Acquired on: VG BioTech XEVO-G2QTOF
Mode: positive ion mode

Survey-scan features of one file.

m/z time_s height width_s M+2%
415.192 266 2.3e2 12 -
233.115 266 2.2e2 13 -
251.168 267 2.8e2 12 -
439.285 269 3.8e2 9 -
251.203 269 2.9e2 9 -
303.233 270 6.6e2 14 -
149.133 270 4.8e2 11 -
469.271 270 3.7e2 6 -
365.141 270 1.5e2 6 -
567.221 271 4.7e2 21 -
638.250 271 1.3e2 14 -
125.058 276 4.0e2 12 -
1192.526 276 2.7e2 12 -
265.158 277 4.4e2 19 -
643.278 277 4.4e2 11 -
623.266 277 3.3e2 32 -
415.233 277 2.5e2 19 -
435.250 282 6.7e2 14 -
483.234 282 2.2e2 22 -
207.065 284 6.9e2 10 -
567.237 284 6.1e2 14 -
739.330 284 5.5e2 10 -
413.188 284 1.5e2 19 -
643.265 285 7.7e2 12 -
173.133 285 7.0e2 18 -
1065.489 285 5.7e2 9 -
453.265 285 5.6e2 15 -
213.184 285 5.4e2 9 -
913.422 285 4.4e2 9 -
604.263 285 4.0e2 16 -
1064.510 285 3.8e2 17 -
233.154 285 2.3e2 12 -
123.117 285 2.3e2 15 -
487.265 287 7.1e2 8 -
408.296 287 5.3e2 16 -
285.185 287 3.2e2 13 -
153.126 287 2.1e2 16 -
1208.519 287 1.7e2 13 -
805.317 290 4.1e2 9 -
402.170 291 2.6e2 11 -
1003.476 291 2.3e2 15 -
335.218 291 1.6e2 11 -
595.289 293 4.3e2 12 -
577.289 293 2.3e2 16 -
449.231 294 6.2e2 22 -
207.137 294 5.7e2 21 -
281.227 297 7.8e2 12 -
583.232 297 5.1e2 15 -
301.176 297 3.4e2 12 -
395.295 297 2.7e2 15 -
319.234 297 2.6e2 15 -
178.059 297 2.5e2 17 -
537.249 297 2.4e2 17 -
237.183 297 2.3e2 15 -
145.048 298 4.7e2 24 -
271.204 298 4.7e2 11 -
609.350 298 4.6e2 9 -
769.325 298 4.2e2 8 -
387.268 298 4.1e2 14 -
470.262 298 2.6e2 22 -
85.027 298 2.2e2 17 -
576.306 300 7.9e2 8 -
299.163 300 5.2e2 8 -
647.372 300 3.8e2 19 -
455.272 300 3.6e2 22 -
169.051 300 3.2e2 11 -
109.027 300 2.6e2 25 -
125.059 300 1.5e2 10 -
421.275 302 8.0e2 10 -
783.374 302 6.8e2 8 -
663.380 302 5.2e2 16 -
724.362 302 3.2e2 9 -
484.304 302 2.1e2 21 -
465.288 304 5.8e2 8 -
435.252 304 4.8e2 7 -
551.281 304 2.7e2 9 -
195.137 304 2.6e2 8 -
221.189 306 5.8e2 7 -
158.961 306 4.0e2 15 -
548.313 306 2.5e2 16 -
533.274 306 2.4e2 12 -
219.175 307 7.3e2 22 -
557.261 307 4.8e2 10 -
241.214 307 4.1e2 9 -
199.148 307 3.3e2 9 -
458.302 307 2.4e2 19 -
158.002 307 2.3e2 11 -
153.127 307 1.9e2 11 -
705.344 308 4.8e2 10 -
443.317 308 4.2e2 8 -
307.264 308 4.1e2 8 -
439.300 308 3.4e2 14 -
569.248 308 3.1e2 14 -
287.201 308 2.6e2 15 -
531.217 308 2.1e2 22 -
873.303 308 2.0e2 8 -
221.155 308 1.8e2 19 -
568.228 310 5.9e2 16 -
815.315 310 5.5e2 13 -
269.226 310 3.5e2 13 -
765.365 310 3.3e2 12 -
181.123 310 3.2e2 11 -
440.293 310 3.0e2 19 -
409.268 310 1.8e2 18 -
473.293 310 1.8e2 14 -
503.254 310 1.5e2 12 -
233.190 312 7.6e2 18 -
563.249 312 5.6e2 15 -
399.144 312 4.0e2 12 -
135.117 312 3.3e2 27 -
299.202 312 3.3e2 10 -
381.135 312 3.2e2 15 -
317.212 312 3.2e2 12 -
275.200 312 2.6e2 9 -
225.152 312 2.4e2 8 -
443.298 312 2.3e2 9 -
325.112 314 4.6e2 13 -
159.116 314 4.6e2 16 -
576.285 314 4.4e2 12 -
469.271 314 3.6e2 16 -
207.068 314 3.3e2 8 -
860.317 314 2.9e2 18 -
287.239 315 7.1e2 20 -
452.251 315 2.5e2 11 -
1209.499 316 7.5e2 10 -
235.170 316 6.9e2 10 -
325.271 316 2.9e2 16 -
465.280 316 1.5e2 11 -
267.175 318 7.8e2 10 -
311.201 318 6.1e2 6 -
321.241 318 4.8e2 25 -
173.131 318 4.2e2 15 -
147.116 318 3.9e2 45 -
552.231 318 3.9e2 7 -
209.157 318 2.2e2 12 -
461.250 318 1.4e2 15 -
215.178 321 7.6e2 24 -
185.079 321 7.5e2 7 -
577.262 321 6.3e2 12 -
302.217 321 4.0e2 9 -
465.229 321 3.1e2 14 -
217.158 321 2.8e2 33 -
417.250 321 2.5e2 14 -
483.239 321 2.4e2 18 -
925.340 322 7.0e2 10 -
1162.483 322 6.1e2 15 -
151.073 322 5.5e2 24 -
221.192 322 4.3e2 21 -
1183.951 322 3.9e2 8 -
1148.439 322 2.8e2 11 -
1493.058 324 6.7e2 11 -
1185.476 324 6.4e2 17 -
1069.485 324 5.8e2 14 -
1493.558 324 5.4e2 10 -
1152.477 324 5.1e2 13 -
1453.580 324 4.9e2 10 -
1454.090 324 4.2e2 11 -
1444.575 324 3.8e2 10 -
293.212 324 3.2e2 17 -
153.089 324 2.1e2 11 -
689.351 326 7.8e2 8 -
435.259 326 6.5e2 21 -
281.153 326 6.0e2 14 -
1152.456 326 5.3e2 14 -
1161.466 326 4.5e2 11 -
1129.427 326 3.8e2 11 -
610.314 326 3.5e2 11 -
751.299 326 3.3e2 11 -
406.272 326 2.8e2 15 -
95.084 326 2.8e2 20 -
253.192 326 2.1e2 20 -
1461.568 326 2.0e2 10 -
827.448 329 6.3e2 6 -
107.084 329 6.2e2 17 -
1462.088 329 5.2e2 10 -
459.312 329 4.6e2 6 -
1202.944 329 4.2e2 9 -
569.292 329 2.7e2 12 -
861.369 329 2.5e2 16 -
451.250 330 6.9e2 40 -
408.300 330 6.5e2 10 -
151.076 330 5.7e2 28 -
639.186 330 3.5e2 18 -
109.063 330 3.0e2 14 -
417.153 330 2.5e2 8 -
711.329 330 2.1e2 16 -
267.204 332 5.4e2 13 -
1193.445 332 5.1e2 14 -
553.304 332 4.5e2 20 -
145.101 332 2.7e2 58 -
851.428 332 2.6e2 14 -
533.274 332 2.6e2 22 -
211.149 332 1.4e2 26 -
319.225 333 5.7e2 23 -
323.259 333 4.1e2 11 -
466.185 333 3.8e2 16 -
161.131 333 3.3e2 52 -
618.261 333 2.9e2 17 -
173.134 333 2.7e2 12 -
646.294 333 1.6e2 17 -
235.204 336 3.8e2 9 -
421.263 336 3.7e2 14 -
231.052 336 3.4e2 8 -
219.170 336 3.4e2 13 -
133.099 336 3.4e2 14 -
121.101 336 3.0e2 73 -
567.282 336 2.7e2 29 -
317.214 336 2.5e2 23 -
710.319 338 6.2e2 13 -
175.144 338 3.7e2 21 -
207.137 338 3.2e2 15 -
421.276 338 3.1e2 13 -
407.206 338 2.8e2 8 -
643.399 338 2.5e2 14 -
209.150 338 1.9e2 11 -
293.205 339 3.7e2 7 -
549.269 339 3.6e2 18 -
221.188 339 2.7e2 8 -
85.028 339 2.2e2 10 -
323.253 339 2.0e2 17 -
155.107 339 1.7e2 11 -
571.299 339 1.7e2 13 -
229.181 340 5.8e2 13 -
169.048 340 5.3e2 9 -
467.307 340 4.9e2 24 -
109.028 340 4.9e2 9 -
145.049 340 4.6e2 10 -
1053.490 340 3.8e2 28 -
235.170 340 2.6e2 15 -
485.326 340 2.4e2 22 -
233.153 340 2.4e2 13 -
271.201 340 2.2e2 14 -
299.202 340 2.0e2 11 -
444.321 343 6.4e2 11 -
329.247 343 6.3e2 13 -
541.267 343 6.0e2 11 -
387.267 343 3.9e2 13 -
311.237 343 3.6e2 13 -
673.359 343 2.2e2 10 -
488.266 343 2.2e2 10 -
243.207 343 1.6e2 15 -
502.322 344 6.3e2 7 -
231.048 344 5.9e2 21 -
187.096 344 5.8e2 6 -
731.373 344 3.6e2 10 -
293.284 346 3.2e2 6 -
249.060 346 3.1e2 12 -
558.293 346 2.8e2 9 -
302.213 346 2.5e2 16 -
175.149 347 7.7e2 11 -
290.086 347 4.7e2 6 -
421.272 347 4.0e2 10 -
133.101 347 3.6e2 10 -
143.106 347 2.8e2 17 -
231.174 347 2.5e2 9 -
109.098 347 2.5e2 18 -
426.314 347 2.5e2 10 -
219.174 347 2.4e2 17 -
314.136 347 2.4e2 13 -
135.117 347 2.3e2 19 -
153.127 347 2.1e2 17 -
209.154 347 1.7e2 14 -
149.132 349 5.2e2 12 -
1333.607 349 4.6e2 9 -
365.135 349 3.0e2 21 -
585.248 349 2.6e2 16 -
468.253 349 2.3e2 20 -
163.146 349 1.3e2 12 -
1018.473 351 6.0e2 7 -
532.327 353 3.9e2 9 -
221.189 353 2.1e2 21 -
267.178 353 2.1e2 23 -
750.371 353 1.4e2 8 -
217.158 353 1.3e2 10 -
417.154 355 1.9e2 19 -
173.130 356 2.0e2 21 -
525.225 356 1.6e2 9 -
569.283 356 1.5e2 13 -
574.291 358 4.7e2 8 -
219.172 358 3.0e2 7 -
424.305 358 2.5e2 6 -
455.270 358 2.5e2 9 -
259.205 359 3.4e2 8 -
213.161 359 1.6e2 12 -
600.306 359 4.6e2 2 -
481.218 359 3.3e2 2 -
314.142 359 2.6e2 9 -
241.215 359 2.4e2 3 -
765.372 359 2.3e2 4 -
171.103 359 2.1e2 7 -
443.325 360 4.9e2 10 -
549.274 360 3.8e2 6 -
501.319 360 2.7e2 11 -
224.166 360 1.4e2 8 -
673.358 361 4.1e2 8 -
691.381 361 3.0e2 9 -
158.001 361 3.0e2 10 -
485.322 361 2.4e2 10 -
421.274 361 2.3e2 8 -
501.311 361 1.9e2 8 -
325.109 361 1.9e2 5 -
303.228 361 5.7e2 8 -
550.336 361 4.0e2 4 -
587.247 361 3.8e2 7 -
767.377 361 3.0e2 12 -
437.162 361 2.7e2 4 -
301.179 361 2.5e2 7 -
708.363 361 2.1e2 7 -
551.229 361 2.0e2 7 -
625.289 361 1.5e2 6 -
577.359 361 1.4e2 7 -
605.243 362 6.9e2 7 -
467.236 362 5.9e2 8 -
645.392 362 1.8e2 4 -
551.280 363 5.5e2 6 -
567.232 363 4.6e2 6 -
533.222 363 4.6e2 7 -
537.254 363 2.6e2 7 -
457.294 363 2.6e2 8 -
159.115 363 2.3e2 8 -
249.182 363 1.9e2 8 -
158.961 366 6.2e2 11 -
603.360 366 3.2e2 4 -
451.230 366 2.3e2 7 -
325.117 366 2.0e2 5 -
195.064 366 2.0e2 7 -
560.308 366 2.0e2 8 -
610.273 366 1.8e2 12 -
178.059 366 1.7e2 16 -
426.298 366 1.4e2 6 -
545.248 366 1.3e2 6 -
271.244 366 3.8e2 7 -
543.279 366 3.5e2 9 -
147.115 366 3.1e2 4 -
173.133 366 2.8e2 5 -
444.311 366 1.4e2 7 -
429.334 366 1.4e2 4 -
609.260 366 3.4e2 7 -
536.240 366 3.2e2 5 -
158.004 366 3.0e2 9 -
624.284 366 2.3e2 3 -
186.957 366 2.2e2 10 -
187.147 366 1.8e2 6 -
139.112 366 1.3e2 12 -
609.267 367 4.8e2 7 -
323.260 367 2.4e2 7 -
273.226 367 2.3e2 6 -
639.254 367 2.3e2 3 -
151.111 367 1.8e2 5 -
105.016 367 1.5e2 2 -
283.205 367 1.5e2 3 -
571.322 367 3.7e2 2 -
123.116 367 2.8e2 3 -
109.100 367 2.3e2 2 -
525.217 367 2.2e2 2 -
249.061 367 1.9e2 2 -
459.319 367 1.7e2 1 -
963.356 367 1.4e2 6 -
737.332 367 1.3e2 3 -
553.298 368 5.8e2 2 -
701.320 368 3.8e2 2 -
205.156 368 3.5e2 4 -
271.238 368 3.4e2 4 -
339.109 368 2.8e2 10 -
147.118 368 2.6e2 2 -
285.223 368 2.4e2 3 -
255.210 368 2.2e2 2 -
95.085 368 1.4e2 12 -
469.265 368 5.1e2 3 -
541.199 368 4.5e2 2 -
551.289 368 4.2e2 3 -
737.349 368 2.3e2 2 -
207.136 368 2.0e2 8 -
713.340 368 1.7e2 1 -
517.279 368 1.7e2 2 -
293.211 368 1.5e2 2 -
231.049 368 3.8e2 11 -
270.229 368 3.5e2 13 -
525.274 368 3.1e2 2 -
505.270 368 2.2e2 3 -
425.155 368 1.7e2 3 -
411.326 368 1.6e2 9 -
611.268 368 1.5e2 7 -
169.980 368 1.5e2 8 -
395.327 368 1.3e2 3 -
520.275 368 7.1e2 1 -
237.184 368 6.1e2 8 -
305.248 368 4.2e2 5 -
532.323 368 4.1e2 4 -
504.295 368 2.7e2 4 -
159.119 368 2.1e2 9 -
109.029 368 1.8e2 6 -
583.235 368 1.8e2 13 -
205.160 368 1.5e2 3 -
593.296 368 1.4e2 1 -
553.250 369 4.0e2 7 -
145.100 369 2.2e2 13 -
193.157 369 2.2e2 3 -
177.161 369 2.1e2 11 -
445.261 369 1.7e2 9 -
